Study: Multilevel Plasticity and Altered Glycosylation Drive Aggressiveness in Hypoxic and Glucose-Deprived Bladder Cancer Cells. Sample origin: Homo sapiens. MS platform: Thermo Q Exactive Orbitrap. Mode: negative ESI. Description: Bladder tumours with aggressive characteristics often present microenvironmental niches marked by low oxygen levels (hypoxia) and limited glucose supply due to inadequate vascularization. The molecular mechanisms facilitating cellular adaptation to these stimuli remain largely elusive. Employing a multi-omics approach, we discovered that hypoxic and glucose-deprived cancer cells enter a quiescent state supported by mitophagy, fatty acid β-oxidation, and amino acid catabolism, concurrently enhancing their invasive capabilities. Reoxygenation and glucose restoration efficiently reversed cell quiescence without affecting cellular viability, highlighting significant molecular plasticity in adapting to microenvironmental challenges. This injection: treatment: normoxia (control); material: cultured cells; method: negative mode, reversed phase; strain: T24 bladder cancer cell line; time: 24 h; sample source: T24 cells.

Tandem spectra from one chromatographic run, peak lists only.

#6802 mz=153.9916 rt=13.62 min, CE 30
153.992 = 67, 127.025 = 100, 103.995 = 8, 102.030 = 7, 96.959 = 8,
90.913 = 4, 87.999 = 85, 85.003 = 65, 66.008 = 6

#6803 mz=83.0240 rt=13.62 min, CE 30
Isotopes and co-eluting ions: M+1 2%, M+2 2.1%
83.024 = 100, 77.423 = 2, 66.958 = 5, 56.768 = 2, 54.362 = 2

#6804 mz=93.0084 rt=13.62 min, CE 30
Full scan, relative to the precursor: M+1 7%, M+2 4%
93.008 = 63, 75.895 = 2, 65.997 = 100, 65.013 = 25, 53.944 = 2

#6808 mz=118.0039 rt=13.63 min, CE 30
118.004 = 16, 100.925 = 6, 66.009 = 100

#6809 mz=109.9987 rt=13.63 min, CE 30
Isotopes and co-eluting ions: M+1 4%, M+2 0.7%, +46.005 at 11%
109.999 = 100, 99.925 = 3, 56.741 = 2, 52.633 = 2, 51.457 = 1

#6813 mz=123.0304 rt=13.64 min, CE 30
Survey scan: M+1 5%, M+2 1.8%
96.019 = 100, 94.980 = 5, 79.956 = 7, 61.973 = 3, 55.958 = 3

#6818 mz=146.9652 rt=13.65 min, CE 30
61.987 = 100, 57.974 = 5

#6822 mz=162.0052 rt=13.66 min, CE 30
134.047 = 2, 125.899 = 6, 118.992 = 6, 118.015 = 73, 116.920 = 9,
115.920 = 100, 66.009 = 45, 61.987 = 17

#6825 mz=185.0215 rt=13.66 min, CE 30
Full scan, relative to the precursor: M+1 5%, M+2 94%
185.022 = 19, 165.035 = 7, 157.026 = 10, 116.928 = 4, 90.009 = 100,
65.013 = 5

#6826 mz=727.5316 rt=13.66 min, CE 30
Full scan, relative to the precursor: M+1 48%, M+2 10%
660.093 = 5, 423.510 = 5, 407.144 = 5, 383.417 = 4, 324.726 = 5,
282.252 = 4, 281.249 = 100, 279.234 = 8, 272.799 = 4, 267.993 = 4,
201.835 = 5, 176.143 = 4, 165.092 = 4, 165.078 = 5, 125.001 = 5,
107.886 = 3, 106.005 = 4, 101.927 = 4, 100.049 = 4, 92.102 = 4,
92.019 = 3, 90.969 = 4, 78.958 = 6

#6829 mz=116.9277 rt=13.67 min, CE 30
116.928 = 100, 100.925 = 3, 99.925 = 24, 90.009 = 3, 73.028 = 1,
66.009 = 18

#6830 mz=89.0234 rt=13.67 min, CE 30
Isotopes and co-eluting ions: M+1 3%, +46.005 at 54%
89.023 = 100, 87.008 = 6, 63.159 = 6, 60.319 = 5, 53.760 = 4,
50.323 = 5
